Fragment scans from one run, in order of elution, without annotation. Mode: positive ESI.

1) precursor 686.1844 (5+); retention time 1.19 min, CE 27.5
239.150 94
243.123 61
245.138 9
265.166 13
269.139 16
283.176 100
284.180 10
287.150 67
288.154 10
305.160 11
313.166 10
327.202 84
328.206 10
331.176 56
357.192 9
371.228 58
372.233 9
375.202 55
415.255 54
419.228 42
459.282 36
463.255 35
503.308 20
507.281 25
547.334 10
551.306 15
1332.749 23
1333.750 16

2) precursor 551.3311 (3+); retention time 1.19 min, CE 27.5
117.091 3
117.671 2
119.049 4
130.086 2
131.070 7
133.086 100
133.697 2
134.089 2
137.060 17
139.076 2
155.070 7
174.580 2
175.096 8
177.113 26
181.086 4
195.123 5
199.097 4
201.112 3
225.113 4
239.148 4
269.138 3
283.176 3
289.866 3
313.166 5
327.202 5
331.175 3
380.664 4
421.711 3

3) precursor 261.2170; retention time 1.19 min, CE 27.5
91.953 67
120.897 65
121.160 58
174.076 100
183.960 61
220.068 93

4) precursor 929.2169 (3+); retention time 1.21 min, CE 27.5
199.133 2
201.896 2
202.005 4
202.117 4
202.228 1
238.743 2
283.177 2
327.202 3
409.380 2
1373.719 6
1374.246 3
1374.756 15
1375.266 3
1816.064 9
1817.038 29
1818.039 65
1819.039 100
1820.035 28
2038.122 3

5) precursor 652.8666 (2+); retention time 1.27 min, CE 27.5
95.049 11
99.044 7
111.044 13
133.086 100
155.071 8
177.113 18
199.097 7
217.106 11
261.132 13
305.158 15
349.184 17
393.210 21
437.237 27
453.210 7
481.264 26
525.290 18
569.316 10
741.390 8
785.419 9
829.445 9
935.500 7
979.531 13
1023.558 23
1067.585 29
1083.552 7
1111.613 32
1128.586 9
1155.638 26

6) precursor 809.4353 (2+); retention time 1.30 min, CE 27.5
809.446 100
1595.897 2

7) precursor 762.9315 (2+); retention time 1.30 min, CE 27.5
113.060 9
133.086 100
177.112 17
261.132 14
305.157 18
349.184 25
393.210 29
437.237 35
481.263 44
525.290 34
569.317 29
613.342 18
657.363 10
829.438 10
873.473 13
917.486 11
961.527 14
1005.558 9
1111.607 10
1124.618 46
1125.120 44
1125.618 12
1155.635 20
1199.663 29
1243.689 41
1287.717 48
1331.743 44
1375.770 32

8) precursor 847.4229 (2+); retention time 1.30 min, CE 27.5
183.989 4
184.100 5
847.433 34
1655.908 67
1656.903 100
1657.887 18

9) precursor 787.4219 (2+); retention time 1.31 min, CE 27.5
787.433 100
1551.877 3
1552.896 1

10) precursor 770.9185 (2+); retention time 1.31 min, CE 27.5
133.086 100
177.113 19
277.105 10
321.132 18
365.157 28
409.185 28
453.211 30
497.237 36
541.263 37
585.289 30
629.316 19
673.343 11
889.446 10
933.471 11
977.496 13
1065.545 9
1109.574 10
1127.587 12
1171.613 20
1215.641 31
1259.666 42
1260.669 12
1303.689 45
1304.698 9
1347.719 45
1348.718 10
1391.745 36
1503.805 20

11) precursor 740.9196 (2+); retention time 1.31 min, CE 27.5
111.044 8
131.071 10
133.086 100
177.113 22
217.106 9
261.132 13
305.157 20
349.184 24
393.211 28
437.237 32
481.263 34
525.290 35
569.317 21
613.344 15
829.446 8
873.475 9
917.494 12
961.524 12
1005.551 8
1093.600 7
1111.612 15
1155.638 27
1199.663 37
1243.690 48
1244.688 9
1287.716 39
1288.722 10
1331.740 29

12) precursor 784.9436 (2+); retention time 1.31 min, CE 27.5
133.086 100
177.113 22
261.132 15
305.157 27
349.184 37
393.210 44
437.236 44
481.264 63
525.291 60
569.315 48
613.345 37
657.371 17
784.935 24
873.466 16
917.493 21
961.524 18
1005.552 15
1049.574 15
1155.626 20
1199.658 30
1243.688 48
1287.719 64
1331.745 66
1375.770 60
1419.794 46
1508.849 20
1509.855 17
1529.859 17

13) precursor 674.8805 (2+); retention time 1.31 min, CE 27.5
95.049 11
111.044 13
131.071 8
133.086 100
177.112 20
217.105 11
261.131 15
305.158 16
349.183 19
393.211 21
437.237 26
481.263 32
497.237 9
525.291 25
569.316 13
873.475 9
979.528 10
992.537 11
993.031 9
1023.562 17
1067.587 29
1111.612 36
1127.589 10
1128.591 9
1155.638 37
1171.609 9
1172.619 10
1199.666 30

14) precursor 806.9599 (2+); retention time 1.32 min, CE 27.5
133.086 64
177.113 15
305.157 17
349.184 21
393.211 25
437.237 31
481.263 38
525.290 40
569.317 40
613.342 25
657.367 16
917.495 13
961.517 15
1049.576 11
1190.659 90
1191.157 100
1191.656 25
1199.663 16
1243.689 29
1287.718 37
1331.744 41
1375.770 42
1419.795 42
1463.818 28
1552.885 25
1553.876 20
1573.883 18
1574.880 14

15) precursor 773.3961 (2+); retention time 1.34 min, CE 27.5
167.539 5
167.651 1
743.908 1
773.407 53
1507.849 100
1508.853 24

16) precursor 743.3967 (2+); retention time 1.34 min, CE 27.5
743.406 100
1463.824 3
1464.814 1

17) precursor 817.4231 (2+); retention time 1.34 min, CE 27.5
177.323 5
177.434 2
787.427 2
787.936 1
788.436 1
817.433 65
1595.903 100
1596.898 32

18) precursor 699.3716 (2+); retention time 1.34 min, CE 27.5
133.086 1
699.380 100
1375.771 4
1376.766 1

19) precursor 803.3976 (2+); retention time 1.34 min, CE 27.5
174.205 5
765.415 2
765.920 2
766.416 1
774.406 1
803.406 48
1567.849 100
1568.844 18

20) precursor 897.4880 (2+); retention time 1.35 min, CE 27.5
897.499 100
1772.007 2

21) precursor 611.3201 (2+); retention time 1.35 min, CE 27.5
87.044 1
89.060 7
133.086 4
155.071 1
177.113 1
611.327 100
897.500 6
898.000 5
1199.664 6
1200.666 1

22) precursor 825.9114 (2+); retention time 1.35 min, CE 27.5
133.082 6
133.094 2
177.108 2
179.095 4
179.207 6
787.430 1
787.933 1
788.435 1
796.418 1
825.920 41
1611.880 65
1612.878 100
1613.861 17

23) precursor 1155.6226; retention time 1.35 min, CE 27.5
91.951 1
128.395 2
128.406 5
1155.638 100

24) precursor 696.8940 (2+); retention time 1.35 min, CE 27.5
111.044 12
131.071 9
133.086 100
137.060 8
155.071 8
177.112 19
217.106 8
261.132 14
305.158 16
349.184 16
365.160 8
393.211 21
437.237 26
481.264 31
497.237 7
525.290 24
569.316 13
873.463 8
917.493 9
1023.560 10
1067.585 16
1111.613 25
1155.637 34
1172.622 8
1199.664 36
1215.646 8
1216.638 10
1243.693 25

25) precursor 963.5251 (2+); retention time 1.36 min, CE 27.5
963.537 100
1904.075 1

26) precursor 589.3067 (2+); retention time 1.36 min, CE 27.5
87.044 3
89.060 15
91.954 1
95.050 1
99.045 1
111.045 1
113.060 1
131.071 1
133.086 9
137.061 1
151.097 1
155.070 1
177.113 2
199.097 1
243.124 1
589.314 100
1155.639 6
1156.644 1

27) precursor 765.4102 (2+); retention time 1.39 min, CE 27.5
133.086 1
765.419 100
1507.846 3

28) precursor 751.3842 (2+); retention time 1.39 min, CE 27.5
133.086 4
162.647 7
162.758 2
721.895 2
722.387 1
751.393 48
1463.823 100
1464.820 22

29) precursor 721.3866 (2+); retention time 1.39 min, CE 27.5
133.086 2
721.393 100
1419.795 3
1420.782 1

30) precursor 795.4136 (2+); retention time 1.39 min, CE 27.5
133.084 9
172.431 3
172.542 5
177.113 2
765.419 2
765.921 1
766.422 1
795.419 34
1551.875 64
1552.168 2
1552.878 100
1553.875 12

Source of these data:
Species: Mus musculus
MS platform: Thermo Q Exactive Orbitrap
Material: blood plasma
Medium: control diet
Treatment: dimethyl fumarate
Sample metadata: sample source: Plasma; chromatography: Reversed phase; Thermo Acclaim C30 (150 x 2.1mm,3um); diet: ctrl
Project: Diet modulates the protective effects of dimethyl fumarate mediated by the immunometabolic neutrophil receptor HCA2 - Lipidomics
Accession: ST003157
